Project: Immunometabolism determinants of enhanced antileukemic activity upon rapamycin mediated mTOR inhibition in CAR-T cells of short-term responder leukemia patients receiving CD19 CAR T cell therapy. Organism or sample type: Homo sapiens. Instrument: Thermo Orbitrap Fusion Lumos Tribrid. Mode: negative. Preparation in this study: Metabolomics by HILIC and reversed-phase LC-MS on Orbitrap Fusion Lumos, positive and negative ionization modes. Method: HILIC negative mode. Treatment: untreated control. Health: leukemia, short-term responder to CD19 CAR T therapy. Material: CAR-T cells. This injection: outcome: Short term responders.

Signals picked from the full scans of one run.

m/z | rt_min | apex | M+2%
144.8697 | 8.56 | 2.1e5 | -
146.8668 | 8.56 | 2.0e5 | -
162.8425 | 8.56 | 1.9e5 | -
164.8393 | 8.56 | 1.6e5 | -
261.8925 | 8.56 | 1.6e5 | -
191.0198 | 8.56 | 1.4e5 | -
228.0281 | 8.56 | 1.2e5 | -
227.0233 | 8.56 | 1.1e5 | -
195.0449 | 8.56 | 1.0e5 | -
198.0175 | 8.56 | 9.2e4 | -
166.8355 | 8.56 | 9.1e4 | -
174.8396 | 8.56 | 9.0e4 | -
108.9020 | 8.56 | 8.8e4 | -
138.8900 | 8.56 | 8.3e4 | -
175.0012 | 8.56 | 7.6e4 | -
297.8693 | 8.56 | 7.5e4 | -
299.8662 | 8.56 | 6.9e4 | -
157.8628 | 8.56 | 6.9e4 | -
211.0013 | 8.56 | 6.6e4 | -
215.8609 | 8.56 | 6.5e4 | -
219.8554 | 8.56 | 6.3e4 | -
96.9222 | 8.56 | 6.3e4 | -
156.8659 | 8.56 | 6.2e4 | -
148.8638 | 8.56 | 6.0e4 | -
188.0354 | 8.56 | 5.9e4 | -
319.0560 | 8.56 | 5.5e4 | -
110.8991 | 8.56 | 5.5e4 | -
217.8581 | 8.56 | 5.4e4 | -
238.9129 | 8.56 | 5.4e4 | -
170.0823 | 8.56 | 5.0e4 | -
210.0175 | 8.56 | 4.7e4 | -
761.5237 | 8.56 | 4.6e4 | -
128.9992 | 8.57 | 4.6e5 | -
259.8162 | 8.57 | 3.4e5 | -
130.9963 | 8.57 | 3.0e5 | -
96.9697 | 8.57 | 1.9e5 | -
256.8220 | 8.57 | 8.4e4 | -
253.8269 | 8.57 | 6.3e4 | -
258.8190 | 8.57 | 5.7e4 | -
116.0100 | 8.58 | 1.1e5 | -
219.8454 | 8.58 | 1.1e5 | -
78.9591 | 8.58 | 6.9e4 | -
221.8425 | 8.58 | 6.2e4 | -
116.0040 | 8.58 | 5.7e4 | -
210.9309 | 8.59 | 9.3e4 | -
134.9014 | 8.59 | 6.1e4 | -
176.0387 | 8.60 | 7.2e4 | -
130.9573 | 8.63 | 9.9e4 | -
198.9543 | 8.63 | 6.1e4 | -
252.9416 | 8.63 | 4.5e4 | -
174.9643 | 8.64 | 7.3e4 | -
74.9402 | 8.66 | 9.5e4 | -
129.0558 | 8.67 | 1.0e5 | -
180.8597 | 8.68 | 5.1e4 | -
108.9198 | 8.69 | 5.9e4 | -
121.0445 | 8.70 | 1.7e5 | -
125.9464 | 8.71 | 9.1e4 | -
87.9727 | 8.74 | 3.6e5 | -
142.9729 | 8.74 | 2.9e5 | -
140.9759 | 8.74 | 2.8e5 | -
89.9697 | 8.74 | 2.6e5 | -
195.9762 | 8.74 | 1.9e5 | -
74.9402 | 8.74 | 1.5e5 | -
193.9791 | 8.74 | 1.3e5 | -
123.9493 | 8.74 | 1.1e5 | -
144.9700 | 8.74 | 1.0e5 | -
197.9732 | 8.74 | 9.4e4 | -
106.9228 | 8.74 | 7.5e4 | -
108.9199 | 8.74 | 7.1e4 | -
248.9794 | 8.74 | 5.3e4 | -
91.9668 | 8.74 | 4.7e4 | -
94.9906 | 8.75 | 6.0e4 | -
122.0840 | 8.75 | 5.4e4 | -
301.9827 | 8.75 | 5.3e4 | -
136.8629 | 8.76 | 2.7e5 | -
77.0546 | 8.76 | 4.8e4 | -
151.0708 | 8.77 | 5.1e5 | -
121.0445 | 8.77 | 5.0e5 | -
121.0778 | 8.77 | 7.2e4 | -
160.9076 | 8.78 | 2.6e5 | -
117.0194 | 8.78 | 1.4e5 | -
139.8970 | 8.79 | 3.1e5 | -
114.9204 | 8.79 | 3.1e5 | -
141.8948 | 8.79 | 1.6e5 | -
143.8922 | 8.79 | 4.5e4 | -
88.0041 | 8.80 | 9.4e4 | -
130.9574 | 8.80 | 8.8e4 | -
122.0841 | 8.80 | 7.0e4 | -
94.9654 | 8.80 | 6.5e4 | -
112.9226 | 8.81 | 5.9e5 | -
116.0100 | 8.81 | 1.6e5 | -
208.9346 | 8.81 | 1.5e5 | -
210.9308 | 8.81 | 1.4e5 | -
164.8362 | 8.81 | 1.2e5 | -
116.9179 | 8.81 | 8.3e4 | -
212.9270 | 8.81 | 5.1e4 | -
160.8421 | 8.82 | 5.0e5 | -
162.8391 | 8.82 | 4.4e5 | -
170.0823 | 8.82 | 1.1e5 | -
180.0337 | 8.82 | 6.4e4 | -
253.8269 | 8.83 | 9.7e4 | -
213.8798 | 8.83 | 9.4e4 | -
259.8161 | 8.84 | 5.0e5 | -
261.8924 | 8.84 | 2.2e5 | -
116.0040 | 8.84 | 1.4e5 | -
299.8663 | 8.84 | 1.0e5 | -
258.8190 | 8.84 | 9.9e4 | -
118.0010 | 8.84 | 9.4e4 | -
297.8692 | 8.84 | 8.9e4 | -
221.8425 | 8.84 | 8.6e4 | -
109.0408 | 8.84 | 5.5e4 | -
263.8894 | 8.85 | 1.5e5 | -
219.8454 | 8.85 | 1.3e5 | -
256.8221 | 8.85 | 9.6e4 | -
261.8130 | 8.85 | 6.8e4 | -
269.0546 | 8.85 | 4.5e4 | -
194.9059 | 8.86 | 3.7e5 | -
160.9356 | 8.86 | 3.2e5 | -
162.8425 | 8.86 | 2.6e5 | -
96.9697 | 8.86 | 2.6e5 | -
159.9392 | 8.86 | 2.2e5 | -
166.8356 | 8.86 | 1.5e5 | -
78.9591 | 8.86 | 1.1e5 | -
118.9269 | 8.86 | 7.5e4 | -
195.9059 | 8.86 | 6.6e4 | -
215.0142 | 8.86 | 5.3e4 | -
132.9465 | 8.86 | 5.1e4 | -
168.8323 | 8.86 | 5.0e4 | -
146.8668 | 8.87 | 4.7e5 | -
128.9992 | 8.87 | 4.7e5 | -
144.8697 | 8.87 | 4.6e5 | -
117.9287 | 8.87 | 3.0e5 | -
164.8392 | 8.87 | 2.9e5 | -
108.9020 | 8.87 | 1.7e5 | -
148.8638 | 8.87 | 1.5e5 | -
173.0042 | 8.87 | 1.5e5 | -
213.0171 | 8.87 | 1.3e5 | -
110.8991 | 8.87 | 1.2e5 | -
96.9222 | 8.87 | 1.2e5 | -
238.9129 | 8.87 | 1.0e5 | -
371.1048 | 8.87 | 8.5e4 | -
243.0096 | 8.87 | 6.1e4 | -
175.0013 | 8.87 | 5.9e4 | -
130.8893 | 8.87 | 5.5e4 | -
219.8553 | 8.87 | 5.0e4 | -
239.9055 | 8.87 | 2.1e5 | 63
122.9758 | 8.87 | 1.4e5 | -
275.0360 | 8.87 | 8.5e4 | -
215.8609 | 8.87 | 5.4e4 | -
217.8580 | 8.87 | 4.9e4 | -
276.9780 | 8.87 | 4.8e4 | -
129.9945 | 8.87 | 4.7e4 | -
220.9710 | 8.87 | 4.4e4 | -
137.8918 | 8.88 | 5.0e5 | -
138.8900 | 8.88 | 1.2e5 | -
198.0175 | 8.88 | 7.8e4 | -
144.0666 | 8.88 | 6.3e4 | -
179.8407 | 8.88 | 6.1e4 | -
155.9112 | 8.88 | 5.7e4 | -
128.9993 | 8.89 | 5.2e5 | -
154.8688 | 8.89 | 1.7e5 | -
157.8629 | 8.89 | 1.5e5 | -
174.8396 | 8.90 | 2.2e5 | -
115.0401 | 8.90 | 1.8e5 | -
156.8659 | 8.90 | 1.1e5 | -
321.0529 | 8.90 | 7.0e4 | -
282.9847 | 8.90 | 4.6e4 | -
130.9963 | 8.91 | 3.6e5 | -
227.0232 | 8.91 | 2.7e5 | -
319.0559 | 8.91 | 1.6e5 | -
317.0588 | 8.91 | 1.2e5 | -
413.0858 | 8.91 | 9.3e4 | -
93.0095 | 8.91 | 9.2e4 | -
216.9812 | 8.91 | 6.7e4 | -
507.1157 | 8.91 | 6.5e4 | -
181.8376 | 8.91 | 6.5e4 | -
415.0829 | 8.91 | 6.4e4 | -
411.0887 | 8.91 | 6.2e4 | -
272.0348 | 8.91 | 5.2e4 | -
509.1127 | 8.91 | 5.1e4 | -
102.0098 | 8.92 | 1.5e5 | -
116.9342 | 8.92 | 4.9e4 | -
123.9021 | 8.93 | 3.4e5 | -
176.8367 | 8.93 | 6.8e4 | -
226.0215 | 8.93 | 5.9e4 | -
172.8425 | 8.94 | 2.2e5 | -
182.9301 | 8.94 | 1.1e5 | -
151.8742 | 8.94 | 7.4e4 | -
179.0382 | 8.95 | 1.1e5 | -
152.0024 | 8.95 | 8.5e4 | -
263.9498 | 8.96 | 5.1e5 | 35
187.0976 | 8.96 | 1.3e5 | -
209.9490 | 8.96 | 1.3e5 | 16
184.9273 | 8.96 | 5.2e4 | -
169.8341 | 8.96 | 1.6e5 | -
171.8315 | 8.96 | 7.5e4 | -
167.8367 | 8.97 | 1.3e5 | -
193.8156 | 8.97 | 1.3e5 | -
97.9651 | 8.97 | 7.9e4 | -
198.8084 | 8.97 | 6.5e4 | -
137.8736 | 8.97 | 4.7e4 | -
213.8893 | 8.98 | 1.6e5 | -
215.8863 | 8.98 | 1.1e5 | -
99.9258 | 8.99 | 3.1e5 | -
137.0227 | 8.99 | 1.5e5 | -
173.8857 | 8.99 | 4.6e4 | -
273.0204 | 9.00 | 8.1e4 | -
186.0456 | 9.02 | 5.0e5 | 26
134.9009 | 9.02 | 8.3e4 | -
155.9521 | 9.02 | 7.9e4 | -
194.9939 | 9.02 | 5.8e4 | -
173.9626 | 9.02 | 5.1e4 | -
115.0208 | 9.03 | 2.1e5 | -
221.0124 | 9.03 | 1.1e5 | -
265.0500 | 9.03 | 1.0e5 | -
213.0044 | 9.03 | 7.1e4 | -
114.0244 | 9.03 | 5.9e4 | -
241.9738 | 9.03 | 5.4e4 | -
188.9497 | 9.03 | 4.9e4 | -
87.0088 | 9.04 | 3.5e5 | -
135.0270 | 9.04 | 1.3e5 | -
201.0381 | 9.04 | 8.1e4 | -
171.0275 | 9.04 | 4.8e4 | -
243.0623 | 9.06 | 1.0e5 | -
206.1016 | 9.06 | 6.6e4 | -
136.8982 | 9.07 | 5.2e4 | -
141.0169 | 9.08 | 5.0e5 | -
171.9469 | 9.10 | 2.4e5 | -
224.0243 | 9.10 | 5.7e4 | -
252.0451 | 9.10 | 5.1e4 | -
213.8798 | 9.11 | 8.6e4 | -
250.0480 | 9.12 | 8.2e4 | -
94.9251 | 9.12 | 4.8e5 | -
221.8005 | 9.12 | 4.8e4 | -
223.7983 | 9.13 | 5.4e4 | -
87.0200 | 9.15 | 1.1e5 | -
87.0452 | 9.15 | 8.0e4 | -
174.8871 | 9.16 | 5.3e4 | -
100.9336 | 9.18 | 3.0e5 | -
115.9207 | 9.18 | 1.3e5 | -
143.0350 | 9.18 | 9.3e4 | -
71.0138 | 9.18 | 6.7e4 | -
242.0518 | 9.19 | 2.1e5 | -
179.0561 | 9.19 | 1.8e5 | -
293.0491 | 9.19 | 1.5e5 | -
144.9234 | 9.19 | 1.2e5 | -
271.9630 | 9.19 | 1.1e5 | -
132.9235 | 9.19 | 6.5e4 | -
161.0455 | 9.20 | 7.0e4 | -
283.0671 | 9.20 | 5.3e4 | -
98.9069 | 9.21 | 1.2e5 | -
116.9342 | 9.21 | 7.0e4 | -
114.9363 | 9.22 | 1.5e5 | -
113.0244 | 9.22 | 1.4e5 | -
114.0197 | 9.22 | 6.2e4 | -
104.0100 | 9.23 | 4.4e5 | -
254.0801 | 9.23 | 9.4e4 | -
127.0013 | 9.23 | 8.3e4 | -
297.8228 | 9.23 | 7.0e4 | -
216.8537 | 9.23 | 6.9e4 | -
318.0291 | 9.23 | 6.4e4 | -
281.0991 | 9.23 | 4.8e4 | -
269.0878 | 9.24 | 5.0e5 | -
171.8887 | 9.24 | 7.4e4 | -
187.0419 | 9.26 | 6.9e4 | -
299.8199 | 9.26 | 5.1e4 | -
105.0162 | 9.26 | 4.4e4 | -
247.0136 | 9.27 | 4.5e4 | -
243.9680 | 9.28 | 4.6e5 | 3
127.8973 | 9.29 | 7.8e4 | -
137.0356 | 9.29 | 6.6e4 | -
257.9837 | 9.30 | 2.6e5 | -
125.8998 | 9.31 | 2.7e5 | -
148.9912 | 9.31 | 1.3e5 | -
168.9974 | 9.31 | 1.1e5 | -
187.0080 | 9.31 | 5.1e4 | -
127.0764 | 9.32 | 1.8e5 | -
173.0819 | 9.34 | 2.0e5 | -
191.0381 | 9.34 | 5.0e4 | -
189.0340 | 9.37 | 5.2e4 | -
221.0602 | 9.38 | 1.7e5 | -
119.0170 | 9.39 | 4.9e5 | 3
287.9116 | 9.39 | 1.4e5 | -
227.0593 | 9.39 | 8.6e4 | -
264.9856 | 9.39 | 5.1e4 | -
262.9896 | 9.40 | 1.8e5 | -
209.9341 | 9.40 | 1.5e5 | -
146.9830 | 9.40 | 7.8e4 | -
211.9309 | 9.40 | 7.6e4 | -
289.9083 | 9.40 | 6.1e4 | -
226.9685 | 9.40 | 5.0e4 | -
167.0017 | 9.40 | 4.5e4 | -
288.9088 | 9.41 | 4.1e5 | -
252.9785 | 9.41 | 1.7e5 | -
290.9053 | 9.41 | 5.5e4 | -
274.8804 | 9.41 | 5.0e4 | -
250.9816 | 9.41 | 3.5e5 | -
274.0867 | 9.41 | 1.6e5 | -
233.9242 | 9.41 | 1.1e5 | -
123.9021 | 9.42 | 5.4e5 | -
249.0551 | 9.42 | 2.2e5 | -
292.8915 | 9.42 | 1.7e5 | -
328.9591 | 9.42 | 7.3e4 | -
112.9891 | 9.42 | 7.2e4 | -
198.9902 | 9.42 | 4.9e4 | -
219.0445 | 9.43 | 6.4e4 | -
212.9276 | 9.44 | 1.1e5 | -
170.0823 | 9.44 | 6.9e4 | -
366.8864 | 9.44 | 6.8e4 | -
313.9311 | 9.45 | 1.6e5 | -
364.8894 | 9.45 | 1.4e5 | -
174.9538 | 9.45 | 1.2e5 | -
278.0005 | 9.45 | 1.0e5 | -
237.9500 | 9.45 | 5.4e4 | -
370.8688 | 9.45 | 5.1e4 | -
234.9210 | 9.46 | 1.3e5 | -
256.9611 | 9.46 | 1.0e5 | -
310.9022 | 9.46 | 8.5e4 | -
268.9014 | 9.46 | 8.5e4 | -
263.9402 | 9.46 | 4.7e4 | -
314.9301 | 9.47 | 6.4e4 | -
175.0012 | 9.50 | 7.0e4 | -
94.9807 | 9.51 | 1.4e5 | -
156.9446 | 9.51 | 6.6e4 | -
196.9943 | 9.51 | 2.0e5 | -
234.9758 | 9.52 | 1.3e5 | -
236.9713 | 9.52 | 5.1e4 | -
273.8831 | 9.52 | 4.8e4 | -
173.0042 | 9.54 | 1.7e5 | -
255.8223 | 9.55 | 9.0e4 | -
257.8192 | 9.55 | 8.9e4 | -
115.0037 | 9.56 | 2.0e5 | -
119.9470 | 9.58 | 2.7e5 | -
197.8080 | 9.58 | 1.1e5 | -
121.9440 | 9.58 | 9.3e4 | -
195.8109 | 9.58 | 8.3e4 | -
199.8050 | 9.58 | 5.5e4 | -
161.9137 | 9.59 | 8.9e4 | -
173.0455 | 9.60 | 7.3e4 | -
309.1709 | 9.60 | 7.3e4 | -
292.9463 | 9.60 | 7.2e4 | -
398.1237 | 9.60 | 5.3e4 | -
277.0887 | 9.60 | 4.7e4 | -
130.0510 | 9.61 | 5.8e5 | -
285.9999 | 9.61 | 2.4e5 | -
121.0295 | 9.61 | 1.9e5 | -
88.0405 | 9.61 | 1.8e5 | -
166.0720 | 9.61 | 1.3e5 | -
132.9235 | 9.61 | 6.1e4 | -
293.1759 | 9.62 | 4.1e5 | -
394.0554 | 9.62 | 3.9e5 | -
155.0099 | 9.62 | 2.4e5 | -
165.0668 | 9.62 | 2.4e5 | -
111.0201 | 9.62 | 2.2e5 | -
334.0345 | 9.62 | 1.3e5 | -
239.0076 | 9.62 | 1.1e5 | -
341.9661 | 9.62 | 9.8e4 | -
213.0283 | 9.62 | 7.7e4 | -
300.9389 | 9.62 | 5.8e4 | -
276.9723 | 9.62 | 5.8e4 | -
312.9084 | 9.62 | 5.3e4 | -
316.8903 | 9.62 | 4.8e4 | -
432.9538 | 9.62 | 4.5e4 | -
263.9498 | 9.63 | 5.9e5 | 32
100.9337 | 9.63 | 2.8e5 | -
135.8948 | 9.63 | 2.8e5 | -
191.0198 | 9.63 | 2.3e5 | -
195.0448 | 9.63 | 1.7e5 | -
153.8687 | 9.63 | 1.7e5 | -
299.0198 | 9.63 | 1.4e5 | -
115.9208 | 9.63 | 1.3e5 | -
132.9002 | 9.63 | 1.3e5 | -
228.0281 | 9.63 | 1.1e5 | -
155.8657 | 9.63 | 1.1e5 | -
274.9754 | 9.63 | 9.2e4 | -
236.1054 | 9.63 | 9.2e4 | -
137.8919 | 9.63 | 9.0e4 | -
164.8363 | 9.63 | 5.6e4 | -
298.9418 | 9.63 | 4.7e4 | -
260.0710 | 9.64 | 4.4e5 | 8
168.9141 | 9.64 | 6.0e4 | -
247.9976 | 9.64 | 5.6e4 | -
294.9443 | 9.64 | 5.3e4 | -
73.0295 | 9.65 | 4.5e5 | -
245.9837 | 9.65 | 1.3e5 | -
114.9205 | 9.65 | 9.4e4 | -
289.9924 | 9.65 | 8.6e4 | -
395.0575 | 9.65 | 8.6e4 | -
294.1792 | 9.65 | 7.5e4 | -
423.0537 | 9.65 | 6.0e4 | -
72.0091 | 9.65 | 5.3e4 | -
353.1394 | 9.66 | 4.4e5 | -
261.0629 | 9.66 | 2.2e5 | -
429.1255 | 9.66 | 1.2e5 | -
369.1133 | 9.66 | 9.2e4 | -
285.0993 | 9.66 | 8.2e4 | -
221.1547 | 9.66 | 7.6e4 | -
301.0169 | 9.66 | 5.2e4 | -
223.0337 | 9.67 | 4.3e5 | 33
323.0643 | 9.67 | 3.0e5 | -
